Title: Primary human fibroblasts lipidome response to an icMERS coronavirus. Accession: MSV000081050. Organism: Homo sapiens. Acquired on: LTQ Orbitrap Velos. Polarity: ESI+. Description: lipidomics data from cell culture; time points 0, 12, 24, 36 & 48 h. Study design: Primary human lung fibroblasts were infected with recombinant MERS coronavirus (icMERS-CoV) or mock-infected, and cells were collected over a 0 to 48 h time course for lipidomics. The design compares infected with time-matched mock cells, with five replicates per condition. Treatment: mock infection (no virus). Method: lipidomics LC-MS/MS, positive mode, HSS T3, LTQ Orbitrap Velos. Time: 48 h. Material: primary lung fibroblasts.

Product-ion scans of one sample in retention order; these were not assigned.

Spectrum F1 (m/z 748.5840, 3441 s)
MZ: 184.045, 185.022, 364.318, 385.346, 605.725, 606.692, 607.680, 650.696, 705.612, 730.637
I: 100, 5, 22, 9, 4, 2, 13, 6, 3, 4

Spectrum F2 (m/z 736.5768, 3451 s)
MZ: 184.074, 185.078, 186.078, 736.581
I: 100, 23, 10, 4

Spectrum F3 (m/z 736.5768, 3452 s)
MZ: 183.989, 184.998, 186.007
I: 100, 26, 10

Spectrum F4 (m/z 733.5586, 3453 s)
MZ: 184.034, 185.005, 578.671, 591.694, 592.678
I: 100, 10, 2, 3, 37

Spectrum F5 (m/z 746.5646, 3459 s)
MZ: 183.979, 184.958, 577.576, 603.637, 604.636, 605.613
I: 60, 3, 2, 9, 17, 100

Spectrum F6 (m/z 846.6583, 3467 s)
MZ: 184.066, 659.825, 660.891, 661.756, 663.680, 705.705, 783.750, 784.864, 786.778, 787.706, 788.742, 808.735, 828.849, 829.863
I: 10, 5, 9, 59, 9, 100, 4, 2, 2, 57, 19, 7, 5, 4

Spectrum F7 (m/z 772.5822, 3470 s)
MZ: 184.015, 185.004, 603.646, 629.646, 630.685, 631.658, 632.305, 712.507, 713.604, 729.582
I: 95, 3, 5, 12, 33, 100, 3, 6, 5, 6

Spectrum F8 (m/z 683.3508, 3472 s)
MZ: 165.121, 291.307, 309.319, 340.024, 663.667, 664.503, 665.717, 666.415
I: 2, 15, 100, 30, 2, 5, 25, 79

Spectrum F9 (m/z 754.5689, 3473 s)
MZ: 266.282, 364.331, 365.314, 366.309, 389.372, 390.362, 391.353, 392.327, 571.539, 613.656, 695.604, 711.568, 735.697, 736.686
I: 4, 80, 100, 45, 23, 48, 33, 2, 2, 14, 16, 7, 7, 28

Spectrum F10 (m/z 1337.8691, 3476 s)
MZ: 630.741, 648.640, 723.870, 760.843, 761.718, 786.647, 808.753, 809.708, 851.816, 872.939, 953.842, 954.971, 970.105, 970.861, 971.836, 972.915, 1116.984, 1132.762, 1133.860, 1134.909, 1175.990, 1179.142, 1186.913, 1227.649, 1277.976, 1292.250, 1302.312, 1319.900
I: 46, 26, 9, 13, 20, 63, 20, 7, 60, 17, 8, 34, 31, 27, 28, 37, 46, 10, 61, 40, 13, 13, 21, 18, 12, 10, 11, 100

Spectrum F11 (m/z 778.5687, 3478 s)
MZ: 294.331, 385.333, 386.345, 387.339, 389.374, 390.335, 392.372, 393.353, 394.365, 637.782, 719.719, 759.696, 760.716
I: 3, 23, 38, 21, 22, 57, 77, 100, 49, 8, 2, 14, 46

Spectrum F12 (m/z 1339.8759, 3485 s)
MZ: 534.937, 630.992, 631.949, 639.497, 734.864, 760.830, 761.800, 770.726, 773.873, 782.875, 786.705, 787.817, 788.769, 947.280, 956.842, 971.884, 1054.701, 1055.969, 1056.839, 1057.801, 1116.869, 1117.748, 1119.005, 1134.251, 1135.202, 1298.137, 1321.355, 1322.058
I: 6, 15, 10, 10, 8, 100, 13, 8, 16, 7, 14, 30, 12, 27, 25, 12, 10, 11, 10, 5, 7, 11, 12, 14, 13, 5, 8, 42

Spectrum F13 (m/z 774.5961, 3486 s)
MZ: 184.027, 185.038, 386.300, 390.350, 491.425, 509.381, 633.723, 649.655, 650.670, 651.675, 731.640
I: 100, 5, 4, 6, 2, 3, 12, 7, 6, 6, 64

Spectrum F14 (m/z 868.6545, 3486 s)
MZ: 95.024, 116.936, 118.935, 152.858, 161.127, 173.130, 184.074, 189.848, 208.000, 414.142, 474.043, 504.346, 514.655, 521.875, 683.598, 685.417, 685.773, 711.466, 756.414, 768.547, 868.652
I: 3, 3, 3, 2, 3, 2, 100, 3, 6, 3, 3, 14, 3, 3, 16, 31, 3, 3, 3, 3, 4

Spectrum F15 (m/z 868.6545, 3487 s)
MZ: 184.102, 478.405, 504.489, 586.493, 683.045, 683.762, 685.613, 686.613, 727.759, 770.806, 783.820, 808.800, 809.688, 810.727, 850.903
I: 4, 3, 12, 3, 7, 100, 8, 4, 4, 3, 3, 12, 11, 52, 7

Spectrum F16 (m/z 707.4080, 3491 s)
MZ: 184.023, 185.039, 322.024, 333.381, 351.365, 371.061, 688.955, 690.317
I: 60, 5, 34, 27, 100, 2, 2, 47

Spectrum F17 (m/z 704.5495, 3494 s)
MZ: 184.032, 314.391, 339.336, 340.334, 341.333, 364.334, 365.299, 366.283, 390.334, 391.331, 392.338, 685.665, 686.665
I: 13, 3, 16, 27, 15, 73, 100, 49, 10, 17, 11, 9, 30

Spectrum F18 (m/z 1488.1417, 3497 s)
MZ: 692.575, 718.829, 728.522, 730.527, 732.497, 733.186, 744.650, 754.709, 755.351, 756.529, 758.745, 768.618, 770.894, 782.752, 783.607, 784.791, 884.682, 885.487, 909.373, 910.690, 911.798, 926.620, 927.661, 965.896, 968.627, 1068.624, 1415.411, 1429.144
I: 9, 9, 5, 11, 12, 17, 20, 9, 19, 9, 10, 16, 26, 100, 29, 9, 83, 52, 22, 34, 41, 15, 14, 14, 14, 19, 59, 37

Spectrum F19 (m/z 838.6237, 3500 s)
MZ: 184.024, 185.025, 186.006, 262.025, 391.255, 653.662, 715.585, 756.555, 761.712, 778.730, 779.737, 791.634
I: 100, 26, 6, 3, 4, 11, 9, 2, 2, 4, 7, 5

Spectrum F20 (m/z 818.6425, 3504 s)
MZ: 184.017, 504.366, 505.468, 552.411, 633.664, 677.060, 677.769, 695.701, 758.685, 759.618, 760.682, 775.642, 800.844
I: 29, 7, 3, 2, 100, 7, 18, 3, 4, 19, 17, 22, 4

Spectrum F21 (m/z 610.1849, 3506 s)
MZ: 147.066, 149.045, 167.056, 221.085, 225.044, 239.096, 267.000, 281.052, 285.010, 299.063, 344.978, 355.071, 400.986, 415.038, 418.997, 489.057
I: 2, 15, 3, 29, 2, 11, 7, 17, 25, 17, 4, 100, 14, 11, 6, 2

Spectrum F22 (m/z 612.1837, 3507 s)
MZ: 149.045, 151.042, 167.056, 221.085, 222.086, 223.082, 239.096, 241.092, 267.000, 268.997, 281.052, 282.052, 283.049, 285.011, 286.011, 287.008, 299.063, 300.063, 301.060, 346.975, 355.071, 356.072, 357.069, 400.985, 401.987, 402.984, 417.036, 420.994
I: 28, 6, 6, 37, 12, 13, 15, 6, 10, 7, 18, 9, 14, 32, 14, 23, 17, 8, 12, 6, 67, 45, 100, 6, 8, 21, 12, 9

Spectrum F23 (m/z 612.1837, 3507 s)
MZ: 221.076, 223.104, 281.056, 282.074, 283.077, 355.169, 356.151, 357.136, 371.137, 372.185, 373.152, 579.206, 595.235
I: 4, 2, 4, 2, 3, 69, 56, 100, 3, 3, 5, 8, 4

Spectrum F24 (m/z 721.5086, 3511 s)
MZ: 183.957, 184.981, 186.078, 399.294, 466.346, 538.717, 579.747, 580.635, 597.716, 598.947, 661.477, 663.661, 677.686, 679.363, 702.914, 703.784, 704.793
I: 100, 16, 5, 2, 3, 2, 6, 32, 6, 2, 3, 4, 3, 5, 2, 11, 3

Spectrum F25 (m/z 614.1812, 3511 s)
MZ: 149.045, 151.042, 221.085, 222.086, 223.081, 239.096, 241.092, 268.997, 281.052, 283.049, 285.011, 286.011, 287.008, 288.008, 299.063, 301.060, 355.071, 356.071, 357.069, 358.069, 359.067, 402.983, 403.984, 404.981, 417.035, 418.037, 419.034, 422.993
I: 20, 11, 24, 12, 23, 10, 10, 7, 7, 16, 12, 10, 23, 9, 8, 17, 21, 34, 100, 48, 56, 11, 8, 12, 7, 7, 10, 8

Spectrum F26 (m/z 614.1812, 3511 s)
MZ: 221.090, 223.039, 283.160, 355.120, 356.118, 357.115, 358.107, 359.105, 373.188, 374.218, 375.240, 581.240, 597.078
I: 3, 3, 6, 20, 27, 100, 52, 66, 5, 3, 4, 11, 6

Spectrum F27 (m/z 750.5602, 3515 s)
MZ: 120.967, 146.983, 164.008, 184.074, 185.078, 186.079, 190.874, 248.048, 300.901, 315.051, 359.261, 361.278, 364.264, 387.291, 390.286, 408.209, 439.195, 441.094, 441.241, 551.336, 587.541, 607.386, 609.522, 626.511, 670.435, 674.074, 707.502, 748.419
I: 7, 5, 24, 100, 21, 11, 3, 3, 3, 3, 4, 9, 4, 20, 4, 3, 3, 4, 6, 3, 11, 6, 11, 6, 3, 3, 35, 4

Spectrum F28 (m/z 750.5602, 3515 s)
MZ: 163.969, 184.010, 185.050, 186.052, 359.409, 361.337, 364.289, 386.380, 387.386, 390.377, 392.296, 412.345, 441.380, 497.543, 587.764, 609.569, 625.631, 626.642, 627.795, 652.748, 663.478, 707.589, 732.715
I: 4, 70, 12, 3, 4, 8, 35, 2, 15, 30, 15, 17, 2, 2, 4, 16, 40, 35, 6, 2, 17, 100, 11

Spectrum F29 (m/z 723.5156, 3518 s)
MZ: 184.079, 267.333, 313.352, 532.721, 577.714, 599.604, 607.551, 608.691, 625.749, 663.554, 664.622, 665.823, 667.522, 704.783, 706.011, 706.852
I: 4, 3, 3, 2, 6, 100, 2, 4, 4, 40, 90, 2, 2, 3, 7, 4

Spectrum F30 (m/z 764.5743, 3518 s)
MZ: 100.112, 102.128, 184.074, 185.078, 186.078, 236.238, 264.269, 387.290
I: 2, 100, 32, 11, 9, 4, 10, 5

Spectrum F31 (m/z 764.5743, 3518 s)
MZ: 184.034, 185.061, 186.026, 187.063, 236.285, 250.305, 264.292, 373.374, 378.335, 387.365, 392.422, 406.494, 572.788, 579.765, 584.619, 586.717, 602.818, 608.524, 623.722, 663.620, 664.608, 665.617, 720.570, 721.870, 746.679
I: 100, 49, 40, 4, 11, 2, 38, 4, 99, 33, 5, 6, 3, 15, 83, 10, 18, 4, 9, 8, 17, 15, 2, 3, 15

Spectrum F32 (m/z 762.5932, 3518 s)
MZ: 183.994, 184.987, 185.985, 663.510
I: 100, 27, 10, 3

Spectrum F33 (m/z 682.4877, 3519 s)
MZ: 161.095, 194.059, 195.101, 314.205, 422.458, 442.403, 502.725, 504.508, 534.380, 535.766, 536.759, 537.689, 541.675, 557.112, 562.636, 563.599, 564.475, 584.732, 605.553, 608.734, 626.893, 646.534, 647.764, 654.646, 663.749, 664.745, 665.699, 666.385
I: 5, 3, 5, 5, 5, 10, 4, 4, 4, 5, 3, 5, 4, 4, 38, 4, 8, 19, 5, 3, 8, 5, 7, 5, 3, 29, 100, 4

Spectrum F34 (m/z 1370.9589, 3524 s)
MZ: 386.180, 786.753, 787.803, 1062.637, 1167.079, 1335.732, 1353.400
I: 3, 100, 54, 9, 15, 13, 4

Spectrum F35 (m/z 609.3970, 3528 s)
MZ: 282.279, 310.312, 325.321, 343.332, 353.352, 371.364, 440.208, 441.210, 495.264, 496.271, 497.273, 552.334, 553.336, 591.588, 609.399
I: 4, 3, 2, 5, 3, 5, 6, 10, 5, 48, 100, 16, 69, 4, 12

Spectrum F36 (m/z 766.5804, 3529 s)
MZ: 184.008, 264.193, 280.234, 376.277, 377.322, 378.269, 379.242, 389.300, 390.272, 585.650, 586.664, 611.618, 625.612, 668.593, 707.585, 723.544, 748.601
I: 6, 2, 3, 3, 22, 100, 2, 49, 63, 2, 3, 3, 34, 5, 11, 5, 21

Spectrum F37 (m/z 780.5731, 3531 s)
MZ: 184.036, 295.352, 364.276, 365.314, 366.340, 387.337, 388.366, 389.351, 390.351, 391.326, 392.386, 393.353, 394.352, 416.450, 417.503, 418.387, 419.383, 420.372, 638.686, 639.695, 721.710, 761.736, 762.685
I: 5, 2, 6, 9, 4, 21, 42, 30, 8, 6, 81, 100, 51, 4, 2, 4, 6, 4, 4, 71, 16, 6, 29

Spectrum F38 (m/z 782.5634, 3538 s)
MZ: 183.978, 599.580, 641.633, 722.693, 723.559
I: 14, 21, 8, 4, 100

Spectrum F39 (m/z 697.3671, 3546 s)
MZ: 305.305, 323.313, 340.004, 573.606, 678.116, 680.269
I: 18, 100, 26, 2, 2, 68

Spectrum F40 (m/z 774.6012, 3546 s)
MZ: 184.028, 414.319, 633.642, 651.648, 731.599
I: 100, 3, 10, 4, 50

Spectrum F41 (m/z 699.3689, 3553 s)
MZ: 137.139, 209.215, 305.327, 306.314, 323.298, 324.319, 325.324, 339.999, 341.096, 342.040, 680.010, 681.397, 682.393
I: 2, 2, 13, 14, 100, 35, 42, 11, 9, 21, 3, 18, 97

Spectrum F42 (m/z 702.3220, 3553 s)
MZ: 95.086, 97.101, 109.101, 121.101, 135.117, 184.074, 265.253, 266.285, 311.259, 313.274, 339.290, 364.262, 392.294, 702.323
I: 3, 4, 3, 4, 4, 3, 3, 7, 13, 13, 100, 14, 3, 11

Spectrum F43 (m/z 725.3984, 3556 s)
MZ: 163.912, 269.231, 361.260, 362.355, 364.264, 365.282, 386.307, 542.695, 561.611, 578.712, 579.560, 583.695, 584.602, 599.612, 600.583, 601.667, 605.677, 626.721, 627.642, 666.549, 668.628, 669.503, 681.552, 682.568, 689.943, 706.817, 707.699, 708.698
I: 4, 3, 13, 15, 51, 36, 8, 2, 3, 9, 2, 4, 5, 8, 88, 40, 12, 3, 79, 71, 3, 3, 100, 64, 3, 10, 18, 3

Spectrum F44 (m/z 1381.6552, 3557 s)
MZ: 563.664, 586.294, 646.711, 731.298, 783.008, 809.845, 811.761, 817.259, 931.200, 1014.969, 1015.905, 1017.019, 1176.950, 1177.983, 1179.138, 1294.954, 1363.080
I: 5, 3, 9, 13, 3, 5, 12, 6, 10, 19, 100, 38, 5, 56, 23, 7, 10

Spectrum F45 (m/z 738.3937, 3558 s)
MZ: 184.065, 185.036, 185.997, 294.198, 361.389, 364.436, 378.307, 379.190, 400.397, 482.521, 555.655, 575.732, 578.034, 592.677, 597.683, 613.684, 614.644, 615.562, 640.728, 663.722, 665.690, 679.620, 681.687, 695.561, 696.268, 719.712, 720.712, 721.778
I: 13, 6, 6, 3, 21, 3, 93, 2, 8, 7, 2, 2, 2, 4, 7, 14, 59, 12, 5, 5, 3, 26, 5, 100, 2, 4, 22, 4

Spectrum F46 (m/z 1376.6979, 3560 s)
MZ: 756.574, 770.424, 806.470, 809.508, 810.964, 994.810, 1008.836, 1010.031, 1010.941, 1011.861, 1012.986, 1095.280, 1171.434, 1172.213, 1173.085, 1174.471, 1215.084, 1244.490, 1295.708, 1304.719, 1341.177, 1359.522
I: 9, 10, 11, 13, 17, 18, 16, 30, 26, 6, 8, 9, 26, 40, 100, 10, 9, 7, 8, 12, 9, 11

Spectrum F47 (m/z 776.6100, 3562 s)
MZ: 184.018, 184.997, 185.992, 385.336, 392.344, 634.668, 635.658, 651.640, 652.650, 653.728, 732.626, 733.631, 758.757
I: 100, 24, 7, 12, 34, 3, 13, 5, 11, 6, 16, 58, 6

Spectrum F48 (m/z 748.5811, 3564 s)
MZ: 183.990, 605.663, 606.737, 607.627
I: 16, 9, 20, 100

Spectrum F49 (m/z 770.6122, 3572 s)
MZ: 163.963, 184.037, 587.633, 606.698, 627.714, 628.727, 629.702, 646.695, 711.658, 725.787, 726.670, 727.664
I: 2, 66, 3, 2, 3, 22, 100, 3, 15, 5, 52, 26

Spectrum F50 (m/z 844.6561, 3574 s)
MZ: 184.022, 659.720, 703.772, 784.840, 785.699, 786.815, 801.781, 826.846
I: 8, 100, 5, 5, 15, 15, 6, 3

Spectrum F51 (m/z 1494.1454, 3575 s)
MZ: 605.601, 606.626, 607.630, 718.896, 719.786, 720.781, 732.699, 733.795, 734.683, 735.310, 746.031, 746.667, 747.666, 748.772, 749.931, 759.729, 760.685, 761.769, 774.669, 775.675, 776.779, 788.900, 943.763, 1435.290
I: 73, 100, 47, 4, 5, 2, 9, 6, 42, 3, 8, 31, 52, 51, 2, 4, 53, 6, 11, 7, 5, 3, 4, 6
